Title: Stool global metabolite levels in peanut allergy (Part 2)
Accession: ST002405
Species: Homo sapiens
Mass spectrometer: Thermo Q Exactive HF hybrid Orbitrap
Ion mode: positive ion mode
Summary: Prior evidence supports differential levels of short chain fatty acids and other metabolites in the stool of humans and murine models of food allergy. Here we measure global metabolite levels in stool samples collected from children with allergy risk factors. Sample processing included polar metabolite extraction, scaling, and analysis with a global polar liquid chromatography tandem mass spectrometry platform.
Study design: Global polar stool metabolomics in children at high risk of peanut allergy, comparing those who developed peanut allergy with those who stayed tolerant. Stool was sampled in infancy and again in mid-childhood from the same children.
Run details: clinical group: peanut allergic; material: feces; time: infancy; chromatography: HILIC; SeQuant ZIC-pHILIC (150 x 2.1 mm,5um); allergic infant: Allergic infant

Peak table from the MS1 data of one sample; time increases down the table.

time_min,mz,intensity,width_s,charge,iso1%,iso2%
13.18,189.1602,4.2e5,17,-,-,-
13.18,171.1132,3.6e5,98,-,-,-
13.18,146.1181,2.3e5,45,-,-,-
13.18,233.1619,1.6e5,13,-,-,-
13.21,147.1133,2.7e5,25,-,-,-
13.21,278.0885,1.9e5,22,-,-,-
13.27,139.0182,8.6e5,68,-,-,-
13.27,232.1409,4.0e5,14,1,8,-
13.27,275.1724,2.9e5,14,-,-,-
13.29,506.2094,9.1e5,22,1,14,3
13.31,275.1705,2.9e5,12,1,10,-
13.31,512.1656,2.6e5,33,1,25,-
13.33,329.1582,2.7e5,15,1,17,-
13.33,304.1631,1.8e5,13,-,-,-
13.33,304.1602,1.8e5,16,-,-,-
13.35,191.0666,1.1e6,10,1,4,-
13.35,243.1708,6.1e5,14,1,6,-
13.35,116.1075,5.0e5,18,-,-,-
13.38,219.0980,9.8e5,9,1,4,-
13.38,191.1217,6.8e5,18,-,-,-
13.38,304.2233,6.4e5,22,1,9,-
13.38,123.0408,3.7e5,53,-,-,-
13.38,266.1243,3.4e5,20,-,-,-
13.38,329.1554,2.6e5,15,-,-,-
13.38,234.0780,1.9e5,58,-,-,-
13.40,114.0919,1.0e6,52,-,-,-
13.40,152.1287,2.0e5,72,-,-,-
13.42,266.0694,9.9e5,11,1,5,-
13.42,144.1024,1.6e5,26,-,-,-
13.44,276.1543,2.2e5,19,-,-,-
13.44,256.0807,2.0e5,12,-,-,-
13.44,214.0911,1.6e5,24,-,-,-
13.44,234.0762,1.5e5,58,-,-,-
13.47,219.1335,1.8e5,14,-,-,-
13.47,256.0826,1.6e5,12,-,-,-
13.49,164.0670,6.4e5,99,-,-,-
13.49,159.1862,5.2e5,7,-,-,-
13.49,426.1701,2.7e5,16,1,17,-
13.49,426.1740,2.2e5,13,1,21,-
13.49,203.0527,2.0e5,15,-,-,-
13.49,190.1190,1.8e5,14,-,-,-
13.51,247.1399,9.1e5,11,1,7,4
13.51,233.1501,5.8e5,11,1,10,-
13.51,166.1077,4.3e5,22,-,-,-
13.51,219.1349,2.4e5,15,-,-,-
13.51,203.0534,1.7e5,7,-,-,-
13.54,337.1703,2.8e5,19,1,14,-
13.54,337.1734,2.4e5,16,1,16,-
13.54,146.9808,2.1e5,25,-,-,-
13.56,105.0704,4.1e5,27,-,-,-
13.56,276.1568,2.1e5,19,-,-,-
13.58,300.3387,1.7e5,15,-,-,-
13.60,72.0815,2.3e5,10,-,-,-
13.60,330.0811,2.2e5,14,-,-,-
13.60,116.0713,1.6e5,21,-,-,-
13.62,143.1263,3.0e5,7,-,-,-
13.62,391.1701,2.8e5,18,-,-,-
13.62,330.0780,2.5e5,16,-,-,-
13.62,203.1764,1.4e5,14,-,-,-
13.65,191.1217,1.9e5,9,-,-,-
13.65,175.1447,1.9e5,9,-,-,-
13.65,176.1033,1.5e5,11,-,-,-
13.67,97.9920,2.0e5,27,-,-,-
13.67,381.1486,1.9e5,16,-,-,-
13.67,180.0451,1.7e5,33,-,-,-
13.69,319.1594,3.0e5,16,-,-,-
13.69,152.1282,2.5e5,31,-,-,-
13.69,290.2068,2.1e5,10,-,-,-
13.69,381.1521,2.0e5,15,-,-,-
13.69,457.2051,1.5e5,12,-,-,-
13.72,319.1626,3.4e5,12,1,19,-
13.72,158.7104,2.6e5,9,-,-,-
13.72,295.1488,2.4e5,8,-,-,-
13.72,159.5902,1.9e5,11,-,-,-
13.72,354.2835,1.7e5,9,-,-,-
13.72,296.0967,1.7e5,7,-,-,-
13.74,143.1262,6.3e5,10,-,-,-
13.74,163.1331,4.0e5,76,-,-,-
13.74,159.1284,4.0e5,14,-,-,-
13.74,90.0557,2.2e5,12,-,-,-
13.74,295.1512,2.0e5,36,-,-,-
13.74,86.0605,1.6e5,20,-,-,-
13.76,652.2652,5.2e5,24,-,-,-
13.76,159.2216,4.6e5,19,-,-,-
13.76,161.1500,2.0e5,11,-,-,-
13.76,318.2937,1.8e5,5,-,-,-
13.76,290.2085,1.7e5,7,-,-,-
13.76,238.1623,1.6e5,23,-,-,-
13.78,158.6729,6.1e5,24,-,-,-
13.78,181.1313,3.9e5,24,-,-,-
13.78,159.6260,3.7e5,28,-,-,-
13.78,658.2265,2.2e5,19,-,-,-
13.78,162.1566,1.5e5,27,-,-,-
13.80,290.1698,6.8e5,24,1,22,-
13.80,290.1718,6.5e5,24,1,23,-
13.80,159.1703,4.7e5,12,-,-,-
13.80,227.0665,1.4e5,6,-,-,-
13.80,229.1543,1.4e5,8,-,-,-
13.83,159.6279,6.3e5,23,-,-,-
13.83,287.1471,4.8e5,10,-,-,-
13.83,103.1235,4.2e5,26,-,-,-
13.83,159.1256,2.5e5,28,-,-,-
13.83,159.1212,2.0e5,22,-,-,-
13.83,334.1230,1.9e5,6,-,-,-
13.83,159.0706,1.8e5,15,-,-,-
13.85,657.2226,1.0e6,23,1,23,13
13.85,652.2686,6.0e5,13,1,27,7
13.85,146.0815,3.1e5,5,-,-,-
13.85,246.2505,2.6e5,25,-,-,-
13.85,290.2078,1.6e5,19,-,-,-
13.85,309.1272,1.6e5,13,-,-,-
13.88,237.1596,5.2e5,13,-,-,-
13.88,116.0709,1.5e5,15,-,-,-
13.90,86.0606,1.8e5,16,-,-,-
13.90,203.1392,1.7e5,15,-,-,-
13.90,156.0772,1.7e5,8,-,-,-
13.92,105.0705,3.7e5,24,-,-,-
13.92,158.6747,3.0e5,27,-,-,-
13.92,243.0716,1.9e5,17,-,-,-
13.92,319.1145,1.8e5,9,-,-,-
13.92,74.0971,1.4e5,9,-,-,-
13.92,334.1252,1.4e5,5,-,-,-
13.94,87.1004,3.5e5,20,-,-,-
13.94,158.7103,2.6e5,16,-,-,-
13.94,236.1847,2.1e5,49,-,-,-
13.94,319.1120,1.8e5,10,-,-,-
13.96,159.2215,4.1e5,12,-,-,-
13.96,247.1775,2.0e5,28,-,-,-
13.96,248.1865,1.9e5,12,-,-,-
13.96,97.9919,1.8e5,27,-,-,-
13.96,169.1339,1.7e5,17,-,-,-
13.96,74.0607,1.6e5,13,-,-,-
13.98,159.2227,3.1e5,15,-,-,-
13.98,236.1828,1.9e5,30,-,-,-
14.00,114.0919,4.9e5,16,-,-,-
14.00,159.0773,4.1e5,13,-,-,-
14.00,171.1493,3.3e5,47,-,-,-
14.00,243.0735,2.3e5,9,-,-,-
14.00,754.2618,1.7e5,13,-,-,-
14.00,148.0607,1.5e5,7,-,-,-
14.00,128.9538,1.5e5,26,-,-,-
14.03,277.1042,2.7e5,14,-,-,-
14.03,282.0654,2.6e5,16,-,-,-
14.03,72.0815,1.8e5,10,-,-,-
14.07,297.1935,3.9e5,25,1,18,-
14.07,297.1907,3.8e5,25,1,19,-
14.07,143.1264,2.8e5,11,-,-,-
14.07,277.1020,2.6e5,12,-,-,-
14.07,282.0630,2.5e5,15,-,-,-
14.09,207.1500,1.5e5,25,-,-,-
14.14,472.2200,7.4e5,16,1,24,-
14.14,144.9826,4.5e5,20,-,-,-
14.14,146.0815,3.8e5,27,-,-,-
14.14,493.1986,3.1e5,19,1,33,-
14.14,243.1714,2.1e5,19,-,-,-
14.14,213.0984,1.8e5,34,-,-,-
14.14,243.1692,1.8e5,18,-,-,-
14.14,228.1699,1.6e5,30,-,-,-
14.19,159.1140,6.5e5,5,-,-,-
14.19,493.2031,3.2e5,21,1,19,-
14.19,132.1023,2.5e5,20,-,-,-
14.19,169.0975,2.1e5,31,-,-,-
14.19,234.0780,2.0e5,24,-,-,-
14.19,234.0760,1.9e5,21,-,-,-
14.19,338.1734,1.7e5,21,1,16,-
14.19,74.0971,1.4e5,22,-,-,-
14.23,104.0711,4.4e5,28,-,-,-
14.25,145.1644,7.4e5,10,-,-,-
14.25,146.9805,2.3e5,31,-,-,-
14.25,97.9920,2.2e5,10,-,-,-
14.25,228.1716,2.1e5,18,-,-,-
14.25,156.0772,2.1e5,26,-,-,-
14.25,148.0606,2.0e5,30,-,-,-
14.25,128.9540,1.7e5,15,-,-,-
14.25,180.0447,1.4e5,22,-,-,-
14.27,131.1182,1.0e6,20,1,8,-
14.27,233.1252,3.5e5,17,-,-,-
14.27,214.0902,1.5e5,15,-,-,-
14.30,205.1186,2.9e5,17,-,-,-
14.30,266.1244,1.6e5,17,-,-,-
14.32,310.1674,1.5e5,14,-,-,-
14.35,233.1232,2.2e5,18,-,-,-
14.35,292.1009,2.1e5,13,-,-,-
14.35,146.1177,1.8e5,15,-,-,-
14.35,234.1074,1.4e5,18,-,-,-
14.37,72.0815,1.0e6,12,-,-,-
14.37,139.0181,8.2e5,58,-,-,-
14.37,123.0407,4.4e5,30,-,-,-
14.37,224.1468,2.7e5,15,-,-,-
14.37,144.7204,2.6e5,18,-,-,-
14.37,292.1039,2.4e5,9,-,-,-
14.37,128.9542,1.9e5,10,-,-,-
14.37,116.0711,1.5e5,21,-,-,-
14.39,212.0833,4.4e5,19,-,-,-
14.39,209.1288,3.2e5,10,-,-,-
14.42,227.1512,2.6e5,8,-,-,-
14.42,90.0555,2.5e5,37,-,-,-
14.42,86.0606,1.7e5,18,-,-,-
14.44,90.0920,1.7e5,25,-,-,-
14.46,213.1367,4.4e5,16,-,-,-
14.46,145.0709,3.8e5,9,-,-,-
14.46,128.1331,2.7e5,9,-,-,-
14.46,97.9919,2.3e5,18,-,-,-
14.46,146.9803,2.0e5,27,-,-,-
14.46,214.1469,1.7e5,12,-,-,-
14.46,234.1093,1.5e5,19,-,-,-
14.46,129.1045,1.4e5,8,-,-,-
14.48,226.2158,3.3e5,7,-,-,-
14.48,89.1079,3.2e5,43,-,-,-
14.48,142.1231,2.7e5,5,-,-,-
14.48,260.0210,2.6e5,15,-,-,-
14.48,260.0186,2.2e5,14,-,-,-
14.48,147.1433,1.7e5,12,-,-,-
14.50,145.1974,4.0e5,10,-,-,-
14.50,145.5487,3.0e5,14,-,-,-
14.52,209.1288,5.1e5,8,-,-,-
14.52,268.1756,1.8e5,30,-,-,-
14.55,144.9826,2.5e5,30,-,-,-
14.55,189.1238,2.4e5,13,-,-,-
14.55,128.9537,1.9e5,10,-,-,-
14.55,145.0655,1.6e5,31,-,-,-
14.57,234.1200,2.4e5,23,-,-,-
14.57,423.2259,1.8e5,26,-,-,-
14.61,209.1287,6.0e5,14,-,-,-
14.61,212.1939,3.8e5,18,-,-,-
14.61,236.1848,2.1e5,26,-,-,-
14.61,248.1358,1.6e5,6,-,-,-
14.63,123.0408,5.2e5,26,-,-,-
14.63,213.1369,5.1e5,17,-,-,-
14.63,196.1156,2.8e5,31,-,-,-
14.63,214.1445,2.0e5,14,-,-,-
14.63,171.1497,1.5e5,11,-,-,-
14.65,227.1517,3.6e5,19,-,-,-
14.65,104.0713,2.4e5,19,-,-,-
14.65,152.1286,2.2e5,38,-,-,-
14.65,171.1130,2.2e5,18,-,-,-
14.67,388.1067,2.1e5,13,-,-,-
14.67,407.1954,1.4e5,10,-,-,-
14.69,209.1293,6.2e5,11,-,-,-
14.69,180.0870,3.8e5,8,-,-,-
14.69,212.0843,3.8e5,24,-,-,-
14.69,226.0941,3.8e5,22,-,-,-
14.69,226.2178,3.2e5,4,-,-,-
14.69,70.0657,2.2e5,32,-,-,-
14.69,234.1222,2.1e5,28,-,-,-
14.69,131.1185,2.0e5,6,-,-,-
14.71,132.1022,2.4e5,36,-,-,-
14.71,128.9540,2.1e5,12,-,-,-
14.71,248.0751,1.9e5,13,-,-,-
14.74,145.1535,3.2e5,24,-,-,-
14.74,136.0971,2.1e5,7,-,-,-
14.74,248.0774,1.6e5,13,-,-,-
14.76,175.1444,3.8e5,18,-,-,-
14.76,90.0919,1.8e5,19,-,-,-
14.76,871.3381,1.6e5,27,-,-,-
14.78,512.1956,2.0e5,13,-,-,-
14.78,148.0966,1.7e5,21,-,-,-
14.80,72.0448,1.9e5,7,-,-,-
14.80,146.9805,1.7e5,8,-,-,-
14.82,144.7512,3.6e5,9,-,-,-
14.82,213.1372,1.6e5,6,-,-,-
14.84,144.5898,1.7e5,12,-,-,-
14.84,266.1849,1.5e5,16,-,-,-
14.87,74.0608,1.4e5,15,-,-,-
14.89,145.1512,1.0e6,13,-,-,-
14.89,145.1962,8.1e5,9,-,-,-
14.89,97.9920,2.1e5,26,-,-,-
14.89,366.1392,1.7e5,9,-,-,-
14.91,171.1496,2.9e5,8,-,-,-
14.91,144.8934,2.3e5,31,-,-,-
14.91,144.8454,1.8e5,17,-,-,-
14.94,137.9833,2.0e5,8,-,-,-
14.96,72.0449,4.2e5,8,-,-,-
14.96,128.0809,2.3e5,18,-,-,-
14.96,142.9389,2.3e5,17,-,-,-
14.96,512.1995,1.9e5,10,-,-,-
14.98,145.1969,8.5e5,23,-,-,-
14.98,425.1387,4.1e5,11,-,-,-
14.98,132.1024,2.4e5,17,-,-,-
14.98,69.0704,2.0e5,14,-,-,-
15.00,145.5504,9.3e5,17,-,-,-
15.03,145.5488,6.4e5,39,-,-,-
15.03,103.1235,6.0e5,24,-,-,-
15.03,69.0706,2.6e5,24,-,-,-
15.03,145.6803,2.3e5,28,-,-,-
15.05,123.0407,4.8e5,14,-,-,-
15.05,128.0814,1.9e5,15,-,-,-
15.07,144.7513,4.3e5,26,-,-,-
15.07,145.5176,4.1e5,33,-,-,-
15.07,77.9444,1.5e5,9,-,-,-
15.09,144.7203,6.6e5,30,-,-,-
15.09,189.1234,3.6e5,20,-,-,-
15.09,211.7259,2.0e5,10,-,-,-
15.09,145.4224,1.9e5,19,-,-,-
15.11,139.0180,6.8e5,21,-,-,-
15.11,167.1158,6.3e5,22,-,-,-
15.11,87.1004,5.5e5,30,-,-,-
15.11,146.1054,4.9e5,14,-,-,-
15.11,189.1241,2.9e5,10,-,-,-
15.11,152.1279,2.8e5,33,-,-,-
15.13,145.1526,6.9e5,16,-,-,-
15.13,163.1331,2.7e5,22,-,-,-
15.13,69.0706,2.7e5,17,-,-,-
15.15,145.0698,8.1e5,26,-,-,-
15.15,72.0449,3.4e5,21,-,-,-
15.15,290.2643,2.7e5,17,-,-,-
15.15,97.9920,2.1e5,5,-,-,-
15.15,81.0535,1.9e5,5,-,-,-
15.22,300.3446,1.6e5,11,-,-,-
15.24,205.1554,2.7e5,17,-,-,-
15.24,136.0971,2.0e5,6,-,-,-
15.26,155.1178,3.3e5,21,-,-,-
15.28,180.0866,2.7e5,5,-,-,-
15.28,69.0707,1.9e5,7,-,-,-
15.30,146.0809,2.2e5,19,-,-,-
15.30,152.1286,2.1e5,23,-,-,-
15.30,195.1129,1.5e5,16,-,-,-
15.32,234.0780,2.2e5,14,-,-,-
15.35,131.0907,5.3e5,6,-,-,-
15.35,72.0815,5.2e5,8,-,-,-
15.35,164.0670,4.4e5,74,-,-,-
15.35,131.1447,3.4e5,8,-,-,-
15.35,180.0869,3.2e5,13,-,-,-
15.35,205.1535,2.6e5,11,-,-,-
15.35,221.0041,2.1e5,11,-,-,-
15.35,90.0555,2.1e5,19,-,-,-
15.35,173.1287,1.5e5,14,-,-,-
15.37,162.0763,6.7e5,22,-,-,-
15.37,309.1639,5.9e5,26,1,12,-
15.37,146.9806,2.6e5,15,-,-,-
15.37,246.1822,2.2e5,12,-,-,-
15.37,261.1987,2.1e5,13,-,-,-
15.37,221.0028,1.8e5,12,-,-,-
15.37,74.0971,1.6e5,8,-,-,-
15.37,101.0795,1.4e5,11,-,-,-
15.39,89.0716,5.9e5,16,-,-,-
15.39,227.1592,2.5e5,9,-,-,-
15.39,161.1287,1.9e5,10,-,-,-
15.39,146.0816,1.7e5,20,-,-,-
15.42,309.1667,6.3e5,35,1,12,-
15.42,246.1809,2.9e5,25,-,-,-
15.42,104.0712,2.5e5,13,-,-,-
15.42,188.1389,1.6e5,7,-,-,-
15.44,195.1229,5.3e5,8,2,23,-
15.44,145.1160,2.3e5,8,-,-,-
15.44,236.1846,1.9e5,16,-,-,-
15.44,228.1329,1.6e5,18,-,-,-
15.47,195.1239,4.2e5,12,-,-,-
15.47,74.0608,2.8e5,15,-,-,-
15.47,214.1540,1.8e5,15,-,-,-
15.51,144.9825,2.9e5,21,-,-,-
15.51,97.9920,2.5e5,12,-,-,-
15.51,275.2427,2.3e5,12,-,-,-
15.51,275.2453,2.0e5,10,-,-,-
15.51,228.1352,2.0e5,22,-,-,-
15.51,104.0713,1.7e5,5,-,-,-
15.51,389.2368,1.6e5,5,-,-,-
15.53,74.0971,6.1e5,7,-,-,-
15.53,93.0746,1.9e5,7,-,-,-
15.53,234.0758,1.6e5,20,-,-,-
15.55,137.9840,1.6e5,7,-,-,-
15.57,104.1262,7.6e5,5,-,-,-
15.60,131.1717,6.0e5,14,-,-,-
15.60,175.1444,4.4e5,10,-,-,-
15.62,130.7631,6.2e5,14,-,-,-
15.62,132.1022,3.1e5,30,-,-,-
15.65,159.1495,8.5e5,23,-,-,-
15.65,114.0695,8.2e5,22,-,-,-
15.65,131.4743,5.6e5,11,-,-,-
15.65,105.1045,3.6e5,12,-,-,-
15.65,175.1079,3.2e5,11,-,-,-
15.65,115.0887,2.5e5,16,-,-,-
15.67,130.7619,1.0e6,27,-,-,-
15.67,131.0635,8.3e5,21,-,-,-
15.67,114.1134,7.6e5,17,-,-,-
15.67,131.1005,7.2e5,9,-,-,-
15.67,153.1001,6.8e5,12,-,-,-
15.67,250.1638,3.1e5,5,-,-,-
15.67,131.5875,2.6e5,13,-,-,-
15.67,163.1333,2.4e5,8,-,-,-
15.67,104.3604,2.0e5,11,-,-,-
15.69,89.1079,4.1e5,5,-,-,-
15.69,86.3626,1.9e5,12,-,-,-
15.69,77.9426,1.8e5,7,-,-,-
15.69,70.6965,1.8e5,12,-,-,-
15.69,96.2253,1.8e5,19,-,-,-
15.69,107.8786,1.7e5,17,-,-,-
15.71,261.2295,1.0e6,19,-,-,-
15.71,70.6991,1.8e5,13,-,-,-
15.71,77.9441,1.7e5,14,-,-,-
15.74,131.4755,7.8e5,29,-,-,-
15.74,105.1047,5.7e5,17,-,-,-
15.74,206.1528,5.1e5,16,2,22,-
15.74,250.1659,1.9e5,12,-,-,-
15.78,131.1337,8.0e5,30,-,-,-
15.78,153.1003,7.1e5,20,-,-,-
15.78,175.1082,4.5e5,18,-,-,-
15.78,131.2249,2.6e5,20,-,-,-
15.78,130.9119,2.2e5,12,-,-,-
15.78,131.0760,2.1e5,26,-,-,-
